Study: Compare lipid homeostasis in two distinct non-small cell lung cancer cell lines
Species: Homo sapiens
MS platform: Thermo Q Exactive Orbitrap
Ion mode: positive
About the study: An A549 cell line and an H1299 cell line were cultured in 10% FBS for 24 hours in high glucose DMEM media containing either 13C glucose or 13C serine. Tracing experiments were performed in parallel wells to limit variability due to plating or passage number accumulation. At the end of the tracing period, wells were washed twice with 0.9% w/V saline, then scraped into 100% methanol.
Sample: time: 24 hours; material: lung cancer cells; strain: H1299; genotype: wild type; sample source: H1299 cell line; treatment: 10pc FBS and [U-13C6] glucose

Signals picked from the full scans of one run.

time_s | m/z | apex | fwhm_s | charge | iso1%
774 | 660.5824 | 1.2e6 | 5 | 1 | 52
774 | 814.5959 | 9.7e5 | 6 | - | -
774 | 918.6100 | 7.4e5 | 7 | 1 | 59
774 | 667.6064 | 5.3e5 | 5 | - | -
774 | 804.5508 | 4.3e5 | 8 | - | -
774 | 666.6029 | 4.1e5 | 6 | - | -
774 | 813.6364 | 4.1e5 | 6 | 1 | 74
774 | 665.5992 | 3.7e5 | 5 | - | -
774 | 938.6427 | 2.5e5 | 4 | - | -
774 | 664.5953 | 2.4e5 | 3 | - | -
775 | 815.5992 | 9.9e5 | 5 | - | -
775 | 623.3857 | 7.5e5 | 5 | - | -
775 | 932.6219 | 4.6e5 | 8 | - | -
775 | 935.6324 | 4.5e5 | 7 | - | -
775 | 916.5988 | 4.4e5 | 4 | 1 | 50
775 | 674.6286 | 2.8e5 | 3 | - | -
775 | 796.7384 | 2.7e5 | 6 | - | -
775 | 930.6461 | 2.6e5 | 2 | - | -
775 | 796.6161 | 1.0e6 | 5 | - | -
775 | 828.5511 | 6.3e5 | 8 | - | -
775 | 1580.1117 | 4.0e5 | 5 | - | -
775 | 934.6280 | 3.0e5 | 5 | - | -
775 | 580.5285 | 2.7e5 | 9 | - | -
775 | 816.6452 | 2.7e5 | 4 | 1 | 75
775 | 897.6170 | 2.5e5 | 4 | - | -
776 | 657.5726 | 9.9e5 | 6 | - | -
776 | 808.6191 | 8.9e5 | 10 | - | -
776 | 810.6243 | 5.9e5 | 10 | - | -
776 | 811.6284 | 5.5e5 | 10 | - | -
776 | 663.5931 | 2.7e5 | 5 | - | -
776 | 1496.2085 | 1.1e6 | 6 | 1 | 70
776 | 779.6187 | 6.1e5 | 7 | 1 | 72
776 | 686.5554 | 5.9e5 | 10 | 1 | 58
776 | 1542.1264 | 2.8e5 | 3 | - | -
776 | 1534.1443 | 2.7e5 | 2 | 1 | 82
776 | 1551.1603 | 2.7e5 | 5 | - | -
776 | 1537.1556 | 2.6e5 | 5 | - | -
777 | 766.5745 | 2.0e6 | 9 | - | -
777 | 765.5717 | 2.0e6 | 7 | - | -
777 | 760.5536 | 9.9e5 | 6 | - | -
777 | 761.5576 | 9.6e5 | 7 | - | -
777 | 1507.2464 | 3.0e5 | 4 | - | -
777 | 783.6326 | 2.6e5 | 4 | - | -
777 | 762.5614 | 1.6e6 | 7 | - | -
777 | 771.5918 | 1.2e6 | 6 | 1 | 65
777 | 775.6058 | 8.5e5 | 7 | 1 | 78
777 | 774.6026 | 7.3e5 | 7 | - | -
777 | 769.5385 | 4.5e5 | 8 | 1 | 54
777 | 779.5340 | 2.7e5 | 5 | - | -
778 | 767.5780 | 2.3e6 | 8 | 1 | 65
778 | 763.5645 | 1.5e6 | 8 | - | -
778 | 1467.1104 | 1.4e6 | 6 | 1 | 87
778 | 1466.1071 | 6.2e5 | 6 | - | -
778 | 814.9841 | 4.4e5 | 9 | - | -
778 | 778.5673 | 3.3e5 | 7 | - | -
778 | 1536.1515 | 3.0e5 | 3 | - | -
778 | 1532.1374 | 2.6e5 | 4 | - | -
778 | 764.5685 | 1.9e6 | 7 | - | -
778 | 767.5315 | 1.9e6 | 8 | - | -
778 | 708.5981 | 8.0e5 | 7 | - | -
778 | 725.6574 | 7.9e5 | 5 | - | -
778 | 711.6119 | 7.5e5 | 6 | - | -
778 | 727.6646 | 6.2e5 | 6 | 1 | 62
778 | 695.5221 | 5.3e5 | 5 | - | -
778 | 720.6398 | 4.3e5 | 5 | - | -
779 | 757.5437 | 2.1e6 | 8 | - | -
779 | 721.6442 | 8.7e5 | 5 | - | -
779 | 861.6016 | 4.1e5 | 10 | - | -
779 | 710.5736 | 2.9e5 | 5 | - | -
779 | 709.5696 | 2.7e5 | 5 | - | -
779 | 713.6191 | 1.4e6 | 5 | 1 | 49
779 | 843.5842 | 1.1e6 | 8 | - | -
779 | 699.5371 | 9.4e5 | 7 | - | -
779 | 657.2347 | 9.1e5 | 6 | - | -
779 | 696.5259 | 6.4e5 | 6 | - | -
779 | 712.6154 | 6.3e5 | 4 | - | -
779 | 697.5299 | 5.7e5 | 6 | - | -
779 | 669.4367 | 4.8e5 | 6 | 2 | 63
779 | 663.2549 | 4.4e5 | 6 | - | -
779 | 908.6214 | 3.3e5 | 6 | - | -
779 | 715.5915 | 2.9e5 | 4 | - | -
779 | 711.5769 | 2.7e5 | 4 | - | -
780 | 693.5160 | 1.4e6 | 6 | 1 | 59
780 | 700.5400 | 1.3e6 | 5 | - | -
780 | 702.5457 | 1.2e6 | 7 | - | -
780 | 719.6382 | 1.0e6 | 5 | - | -
780 | 1464.1013 | 9.9e5 | 7 | 1 | 99
780 | 723.6509 | 8.1e5 | 5 | 1 | 66
780 | 768.5358 | 7.8e5 | 7 | - | -
780 | 709.6041 | 7.0e5 | 6 | 1 | 36
780 | 721.4527 | 4.9e5 | 4 | - | -
780 | 643.5661 | 4.8e5 | 6 | 1 | 54
780 | 726.6604 | 4.7e5 | 6 | - | -
780 | 605.5206 | 3.9e5 | 3 | - | -
780 | 770.5100 | 3.2e5 | 8 | - | -
780 | 671.2812 | 3.1e5 | 6 | - | -
780 | 825.9744 | 2.5e5 | 3 | - | -
780 | 634.5758 | 1.6e6 | 6 | 1 | 54
780 | 663.5666 | 1.6e6 | 6 | 1 | 46
780 | 717.6313 | 1.4e6 | 6 | - | -
